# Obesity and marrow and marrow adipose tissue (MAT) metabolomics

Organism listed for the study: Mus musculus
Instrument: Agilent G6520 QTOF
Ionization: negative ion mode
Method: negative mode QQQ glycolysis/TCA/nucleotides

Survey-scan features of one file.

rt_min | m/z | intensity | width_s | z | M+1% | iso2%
7.03 | 1114.215 | 2.2e3 | 72 | - | - | -
7.03 | 1002.277 | 2.1e3 | 80 | 1 | 81 | -
7.03 | 1176.157 | 1.6e3 | 65 | - | - | -
7.03 | 1107.538 | 1.2e3 | 71 | - | - | -
7.03 | 1126.856 | 1.1e3 | 31 | - | - | -
7.03 | 1064.232 | 1.0e3 | 53 | - | - | -
7.05 | 382.722 | 3.1e3 | 72 | - | - | -
7.05 | 939.328 | 3.0e3 | 70 | - | - | -
7.05 | 1147.176 | 3.0e3 | 68 | - | - | -
7.05 | 1056.248 | 2.5e3 | 76 | - | - | -
7.05 | 858.377 | 2.0e3 | 65 | - | - | -
7.05 | 1092.212 | 1.6e3 | 64 | - | - | -
7.05 | 1124.873 | 1.0e3 | 38 | - | - | -
7.07 | 791.437 | 1.7e3 | 25 | - | - | -
7.07 | 1125.520 | 1.1e3 | 6 | - | - | -
7.07 | 1069.563 | 9.7e2 | 54 | - | - | -
7.07 | 1084.885 | 8.6e2 | 42 | - | - | -
7.08 | 966.310 | 3.2e3 | 69 | - | - | -
7.08 | 739.463 | 2.2e3 | 74 | - | - | -
7.08 | 1106.875 | 1.3e3 | 38 | - | - | -
7.08 | 1083.227 | 1.0e3 | 22 | - | - | -
7.08 | 598.582 | 9.8e2 | 12 | - | - | -
7.08 | 1124.855 | 9.4e2 | 19 | - | - | -
7.08 | 1122.193 | 9.3e2 | 24 | 1 | 62 | -
7.08 | 1065.565 | 9.1e2 | 13 | - | - | -
7.08 | 1145.508 | 8.8e2 | 28 | - | - | -
7.08 | 890.348 | 8.1e2 | 10 | - | - | -
7.10 | 212.839 | 2.9e3 | 71 | - | - | -
7.10 | 1116.202 | 2.9e3 | 67 | - | - | -
7.10 | 1055.244 | 2.1e3 | 27 | - | - | -
7.10 | 591.569 | 1.8e3 | 66 | - | - | -
7.10 | 614.560 | 1.5e3 | 62 | - | - | -
7.10 | 848.393 | 1.3e3 | 32 | - | - | -
7.10 | 1126.195 | 1.3e3 | 59 | - | - | -
7.12 | 1068.231 | 1.5e3 | 54 | - | - | -
7.12 | 1108.871 | 1.1e3 | 41 | - | - | -
7.12 | 1147.514 | 9.6e2 | 35 | - | - | -
7.13 | 1024.267 | 3.0e3 | 70 | - | - | -
7.13 | 675.514 | 2.7e3 | 68 | - | - | -
7.13 | 624.542 | 2.6e3 | 49 | - | - | -
7.13 | 217.031 | 2.0e3 | 27 | - | - | -
7.13 | 283.263 | 1.8e3 | 20 | - | - | -
7.13 | 155.064 | 1.4e3 | 32 | - | - | -
7.13 | 1088.881 | 1.2e3 | 57 | - | - | -
7.15 | 590.573 | 2.3e3 | 47 | - | - | -
7.15 | 96.922 | 2.2e3 | 93 | - | - | -
7.15 | 944.317 | 2.0e3 | 71 | - | - | -
7.15 | 274.793 | 1.5e3 | 79 | - | - | -
7.15 | 1062.235 | 1.3e3 | 64 | - | - | -
7.15 | 132.012 | 1.2e3 | 67 | - | - | -
7.15 | 1108.202 | 1.0e3 | 17 | - | - | -
7.15 | 1070.228 | 9.7e2 | 47 | - | - | -
7.15 | 626.544 | 9.3e2 | 17 | - | - | -
7.15 | 686.501 | 9.3e2 | 16 | - | - | -
7.17 | 388.713 | 3.2e3 | 70 | - | - | -
7.17 | 617.554 | 2.3e3 | 66 | - | - | -
7.17 | 916.336 | 2.1e3 | 66 | - | - | -
7.17 | 802.414 | 2.0e3 | 76 | - | - | -
7.17 | 508.625 | 2.0e3 | 68 | - | - | -
7.17 | 1086.885 | 1.4e3 | 61 | - | - | -
7.17 | 706.493 | 1.4e3 | 21 | - | - | -
7.17 | 1068.898 | 1.2e3 | 51 | - | - | -
7.17 | 1066.236 | 1.2e3 | 67 | - | - | -
7.17 | 946.318 | 1.1e3 | 42 | - | - | -
7.17 | 1066.897 | 1.1e3 | 39 | - | - | -
7.17 | 1166.829 | 8.5e2 | 15 | - | - | -
7.17 | 1128.859 | 8.4e2 | 30 | - | - | -
7.17 | 1046.241 | 7.9e2 | 29 | - | - | -
7.18 | 448.669 | 3.1e3 | 79 | - | - | -
7.18 | 997.286 | 2.6e3 | 36 | - | - | -
7.18 | 1022.270 | 1.2e3 | 49 | - | - | -
7.18 | 1124.192 | 1.1e3 | 27 | - | - | -
7.18 | 1004.275 | 1.0e3 | 35 | - | - | -
7.18 | 1127.528 | 1.0e3 | 30 | - | - | -
7.18 | 1109.535 | 9.2e2 | 34 | - | - | -
7.18 | 268.946 | 8.7e2 | 23 | - | - | -
7.20 | 593.567 | 9.3e2 | 21 | - | - | -
7.20 | 829.398 | 8.7e2 | 25 | - | - | -
7.20 | 744.455 | 8.6e2 | 50 | - | - | -
7.22 | 945.316 | 1.2e3 | 29 | - | - | -
7.22 | 390.709 | 1.2e3 | 55 | - | - | -
7.23 | 589.572 | 2.2e3 | 57 | - | - | -
7.23 | 681.503 | 1.9e3 | 64 | - | - | -
7.23 | 995.283 | 8.9e2 | 16 | - | - | -
7.27 | 154.881 | 3.2e3 | 83 | - | - | -
7.27 | 857.379 | 1.6e3 | 74 | - | - | -
7.27 | 964.309 | 1.2e3 | 30 | - | - | -
7.27 | 626.537 | 1.1e3 | 34 | - | - | -
7.27 | 568.580 | 1.1e3 | 50 | - | - | -
7.27 | 1144.851 | 1.0e3 | 32 | - | - | -
7.28 | 129.044 | 2.1e3 | 56 | - | - | -
7.28 | 1025.263 | 1.1e3 | 19 | - | - | -
7.30 | 1173.157 | 1.3e3 | 17 | - | - | -
7.30 | 1146.840 | 8.1e2 | 62 | - | - | -
7.33 | 332.752 | 1.0e3 | 61 | - | - | -
7.33 | 707.486 | 9.8e2 | 15 | - | - | -
7.40 | 269.980 | 1.3e3 | 42 | - | - | -
7.43 | 208.935 | 1.6e3 | 30 | - | - | -
7.43 | 232.925 | 8.3e2 | 19 | - | - | -
7.43 | 210.929 | 8.2e2 | 14 | - | - | -
